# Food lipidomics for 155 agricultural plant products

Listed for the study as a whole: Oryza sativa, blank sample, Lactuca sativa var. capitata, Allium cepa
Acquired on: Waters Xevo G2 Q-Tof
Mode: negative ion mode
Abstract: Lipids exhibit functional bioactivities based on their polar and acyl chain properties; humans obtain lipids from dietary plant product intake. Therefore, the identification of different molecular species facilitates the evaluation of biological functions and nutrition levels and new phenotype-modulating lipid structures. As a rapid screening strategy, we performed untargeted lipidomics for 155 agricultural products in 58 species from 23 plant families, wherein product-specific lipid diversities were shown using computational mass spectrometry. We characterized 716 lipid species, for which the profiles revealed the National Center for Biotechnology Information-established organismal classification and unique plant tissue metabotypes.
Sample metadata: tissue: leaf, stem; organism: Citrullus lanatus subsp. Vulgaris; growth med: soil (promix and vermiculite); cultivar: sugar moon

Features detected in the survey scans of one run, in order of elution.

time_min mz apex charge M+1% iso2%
6.64 693.448 7.0e2 - - -
6.64 1057.806 2.4e2 - - -
6.64 877.671 6.1e2 1 82 -
6.64 764.615 6.0e2 - - -
6.64 758.669 4.1e2 - - -
6.64 1446.952 3.0e2 - - -
6.64 542.533 5.9e2 - - -
6.64 672.466 3.4e2 - - -
6.64 905.694 2.7e2 - - -
6.64 137.010 2.5e2 - - -
6.65 982.772 5.1e2 - - -
6.65 219.842 3.5e2 - - -
6.65 952.516 2.7e2 - - -
6.65 137.034 2.0e2 - - -
6.65 691.438 7.1e2 - - -
6.65 981.752 6.9e2 - - -
6.65 730.643 2.5e2 - - -
6.66 721.466 2.7e2 - - -
6.66 770.674 2.3e2 - - -
6.66 101.938 1.9e2 - - -
6.66 199.803 4.6e2 - - -
6.66 878.665 2.7e2 - - -
6.66 939.546 3.3e2 - - -
6.66 1058.794 3.0e2 - - -
6.66 156.981 2.2e2 - - -
6.67 221.844 3.3e2 - - -
6.67 144.886 2.6e2 - - -
6.67 1031.775 2.4e2 - - -
6.67 187.944 1.9e2 - - -
6.67 772.655 4.9e2 - - -
6.67 800.699 3.5e2 - - -
6.68 896.673 4.6e2 - - -
6.68 769.661 4.3e2 - - -
6.68 889.687 4.1e2 - - -
6.68 880.654 3.0e2 - - -
6.68 736.684 2.5e2 - - -
6.68 320.718 2.5e2 - - -
6.68 799.680 5.8e2 - - -
6.68 896.660 4.0e2 - - -
6.68 938.535 3.9e2 - - -
6.68 1465.911 3.2e2 1 50 -
6.68 866.650 2.3e2 - - -
6.69 773.672 5.7e2 - - -
6.69 877.651 5.5e2 - - -
6.69 772.646 4.3e2 - - -
6.69 121.040 4.1e2 - - -
6.69 1417.926 2.1e2 - - -
6.69 937.514 4.4e2 - - -
6.69 101.933 3.0e2 - - -
6.69 773.662 2.3e2 - - -
6.70 753.685 4.6e2 - - -
6.70 855.654 2.2e2 - - -
6.70 737.689 2.8e2 - - -
6.70 1441.923 2.2e2 - - -
6.70 162.891 1.9e2 - - -
6.71 898.662 2.3e2 - - -
6.71 320.711 2.1e2 - - -
6.71 299.203 4.5e2 - - -
6.71 1119.747 2.7e2 - - -
6.72 1131.795 5.1e2 - - -
6.72 939.718 3.1e2 - - -
6.72 124.051 2.4e2 - - -
6.72 694.449 2.2e2 - - -
6.72 1119.761 4.8e2 1 56 -
6.72 110.040 2.4e2 - - -
6.72 882.665 2.2e2 - - -
6.72 767.413 2.2e2 - - -
6.72 1146.793 3.6e2 - - -
6.72 956.717 1.9e2 - - -
6.73 671.462 6.4e2 - - -
6.73 881.699 3.4e2 - - -
6.73 772.664 2.0e2 - - -
6.74 195.814 6.8e2 - - -
6.74 542.535 2.5e2 - - -
6.74 1086.783 4.4e2 - - -
6.74 320.720 3.6e2 - - -
6.74 1102.803 2.2e2 - - -
6.74 1121.760 2.1e2 - - -
6.74 134.038 2.8e2 - - -
6.74 1147.774 2.1e2 - - -
6.75 695.465 5.4e2 - - -
6.76 142.885 3.0e2 - - -
6.76 691.429 2.6e2 - - -
6.76 148.053 2.8e2 - - -
6.77 106.043 2.6e2 - - -
6.77 800.561 2.4e2 - - -
6.77 881.680 5.8e2 - - -
6.77 221.845 2.3e2 - - -
6.77 937.537 4.5e2 - - -
6.77 1085.803 3.0e2 - - -
6.77 1465.914 2.7e2 - - -
6.77 764.615 1.9e2 - - -
6.78 670.454 5.5e2 - - -
6.78 1420.933 3.0e2 - - -
6.78 1120.767 2.7e2 - - -
6.78 693.452 6.9e2 - - -
6.78 219.849 3.8e2 - - -
6.79 938.514 3.0e2 - - -
6.79 125.038 2.7e2 - - -
6.80 1447.951 6.2e2 - - -
